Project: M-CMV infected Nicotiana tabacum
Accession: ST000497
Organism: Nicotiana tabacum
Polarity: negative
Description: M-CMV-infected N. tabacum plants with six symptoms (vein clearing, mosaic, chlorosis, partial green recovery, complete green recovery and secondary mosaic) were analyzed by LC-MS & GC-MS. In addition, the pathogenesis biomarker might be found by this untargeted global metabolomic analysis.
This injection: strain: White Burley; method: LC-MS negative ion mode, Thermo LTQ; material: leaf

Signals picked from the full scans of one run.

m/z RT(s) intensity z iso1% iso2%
327.2 119 2.0e3 - - -
331.2 119 1.3e3 - - -
266.0 119 1.3e3 - - -
329.2 119 1.1e3 - - -
399.2 119 7.9e2 - - -
278.3 119 6.9e2 - - -
504.2 120 1.8e3 - - -
431.1 120 8.4e2 - - -
506.3 120 6.2e2 - - -
377.1 120 5.5e2 - - -
398.1 120 6.6e2 - - -
401.2 121 1.3e3 - - -
481.3 121 1.2e3 1 38 -
324.1 121 9.6e2 - - -
295.0 121 7.4e2 - - -
402.3 121 5.6e2 - - -
90.2 121 3.1e3 - - -
403.2 121 1.8e3 - - -
592.2 121 8.4e2 1 39 -
358.9 121 7.5e2 - - -
275.1 121 6.6e2 - - -
437.2 121 5.8e2 - - -
345.1 122 9.6e2 - - -
359.4 122 5.6e2 - - -
445.4 122 5.5e2 - - -
372.3 122 5.2e2 - - -
264.0 122 4.8e2 - - -
251.2 123 1.1e3 - - -
287.2 123 6.2e2 - - -
325.1 123 5.1e2 - - -
212.1 123 1.1e3 - - -
288.2 123 6.6e2 - - -
504.2 124 2.4e3 1 36 -
382.2 124 1.9e3 - - -
407.3 124 1.3e3 1 31 23
410.0 124 1.2e3 - - -
234.1 124 5.7e2 - - -
769.4 124 5.6e2 - - -
353.2 124 2.2e3 - - -
449.3 124 2.2e3 1 15 -
